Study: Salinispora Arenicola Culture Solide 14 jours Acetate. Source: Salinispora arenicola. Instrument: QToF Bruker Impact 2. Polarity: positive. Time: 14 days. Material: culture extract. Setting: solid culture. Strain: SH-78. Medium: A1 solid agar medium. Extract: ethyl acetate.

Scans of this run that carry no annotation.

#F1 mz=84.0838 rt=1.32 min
strong (>30%): 51.019 55.053 57.034 57.072 58.072 68.047 71.953 72.936 82.065
medium (5-30%): 61.970 63.906

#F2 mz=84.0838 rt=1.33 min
strong (>30%): 84.081
medium (5-30%): 53.940 54.031 55.935 56.047 67.041 72.940 81.938 82.067
weak (<5%): 45.053

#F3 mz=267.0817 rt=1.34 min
strong (>30%): 203.079 267.079
medium (5-30%): 119.084 123.078 139.084 150.077 151.090 176.055 211.107 243.038 265.060 265.076 265.111 265.123

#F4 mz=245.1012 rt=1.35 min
strong (>30%): 125.071 181.097
medium (5-30%): 182.100 183.112
weak (<5%): 153.101

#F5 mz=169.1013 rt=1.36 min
strong (>30%): 70.065
medium (5-30%): 72.044 96.081 98.060
weak (<5%): 141.103

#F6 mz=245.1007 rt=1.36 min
strong (>30%): 181.097
medium (5-30%): 125.071 182.101 183.112
weak (<5%): 70.065 153.102

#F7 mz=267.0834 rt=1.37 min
strong (>30%): 150.078 203.080
medium (5-30%): 109.079 123.080 123.092 139.086 151.086 176.054 177.058 178.934 204.083 225.140 257.020 265.109

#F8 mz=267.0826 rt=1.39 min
strong (>30%): 150.079 203.078
medium (5-30%): 93.069 105.068 114.092 117.069 119.084 134.059 139.087 152.069 176.059 204.080 222.901 265.114

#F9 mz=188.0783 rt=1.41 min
strong (>30%): 139.045 170.064
medium (5-30%): 55.934 97.010 99.026 100.076 107.073 108.958 123.944 138.037 140.052 152.056 153.954 171.065

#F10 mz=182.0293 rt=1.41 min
strong (>30%): 90.948 97.968 108.959 120.056 121.065 131.975 162.066
medium (5-30%): 91.054 103.054 113.964 122.058 122.065 126.967 159.971

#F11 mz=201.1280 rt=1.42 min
strong (>30%): 55.935 86.096 96.081 108.958 114.092 125.961 128.950 135.945 146.961 153.956 176.974
medium (5-30%): 60.044 89.939 90.948

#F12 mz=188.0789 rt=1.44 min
strong (>30%): 139.045 170.063
medium (5-30%): 97.011 99.026 100.076 106.065 107.074 108.959 138.039 140.053 152.053 171.066

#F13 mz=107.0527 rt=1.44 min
strong (>30%): 53.038 107.049
medium (5-30%): 51.023 55.017 77.038 79.056 81.034 95.049 97.951 105.044
weak (<5%): 55.935 86.007 96.050 97.007

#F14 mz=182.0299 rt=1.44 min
strong (>30%): 90.948 108.958 120.055 121.064 122.061 131.974 162.067
medium (5-30%): 72.938 103.054 113.962 125.072 126.969 136.950 144.057

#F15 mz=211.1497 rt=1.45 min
strong (>30%): 70.066 86.097 98.060 114.092 122.083 123.091 138.128 154.075 183.150
medium (5-30%): 91.055 147.092 149.109 177.103 195.112

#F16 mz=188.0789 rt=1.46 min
strong (>30%): 139.045 170.064
medium (5-30%): 97.010 99.026 106.065 107.074 138.037 140.053 152.053 171.066
weak (<5%): 58.995 85.011

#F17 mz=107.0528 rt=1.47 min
strong (>30%): 53.039 107.049
medium (5-30%): 51.024 55.017 77.038 79.056 95.049 105.045
weak (<5%): 55.933 67.020 81.034 86.007 97.008 105.069

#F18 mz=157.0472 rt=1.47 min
strong (>30%): 55.934 97.009 98.006 108.958 115.032 116.016
medium (5-30%): 70.065 90.947 125.003 125.961 126.969 131.118 153.956 155.081

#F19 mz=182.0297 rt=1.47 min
strong (>30%): 108.959 120.055 121.064 131.974 162.066
medium (5-30%): 90.947 93.070 97.969 103.055 113.964 122.059 144.053 159.971 163.070

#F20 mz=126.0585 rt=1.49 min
strong (>30%): 80.049 108.045
medium (5-30%): 53.038 109.048 126.057

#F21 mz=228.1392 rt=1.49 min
strong (>30%): 85.039 113.107 141.103 211.108
medium (5-30%): 86.096 96.081 108.959 113.034 123.944 142.104 146.961 169.098 181.954 204.967

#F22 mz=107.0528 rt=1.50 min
strong (>30%): 53.038 107.049
medium (5-30%): 51.023 77.039 79.054 80.051 80.947 81.033 86.008 87.006 95.049 97.011 105.044
weak (<5%): 79.016

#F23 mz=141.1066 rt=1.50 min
strong (>30%): 55.054 82.065 99.092 116.967
medium (5-30%): 56.049 56.942 80.944 90.947 108.958 118.962 122.061 126.968 131.974 134.977

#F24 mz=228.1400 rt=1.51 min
strong (>30%): 113.108 141.102 169.097 211.109
medium (5-30%): 84.081 85.040 86.096 96.081 113.035 142.105 146.961 163.940 181.951 212.109

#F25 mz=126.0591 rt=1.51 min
strong (>30%): 53.039 80.049 108.045
weak (<5%): 81.055 109.049

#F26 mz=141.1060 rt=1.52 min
strong (>30%): 55.054 82.065 99.092 116.967
medium (5-30%): 56.049 80.051 80.945 90.946 90.952 98.958 100.094 108.052 108.959 126.972

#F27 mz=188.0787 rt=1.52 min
strong (>30%): 139.045 170.064
medium (5-30%): 55.935 65.037 90.948 97.010 99.026 107.072 108.959 136.954 138.037 140.052 152.053 171.067

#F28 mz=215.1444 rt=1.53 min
strong (>30%): 56.050 86.096 123.091 141.102 141.138 169.133 197.130
medium (5-30%): 55.054 57.070 85.040 112.075 113.070 177.104 213.124

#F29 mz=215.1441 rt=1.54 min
strong (>30%): 85.040 86.097 113.070 123.093 141.066 141.101 169.134 197.125
medium (5-30%): 80.048 84.050 122.086 187.140 203.063 213.120

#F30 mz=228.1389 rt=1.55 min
strong (>30%): 85.040 113.108 141.102 169.098 211.108
medium (5-30%): 86.097 96.080 108.958 113.035 131.974 136.953 146.961 153.957 181.951
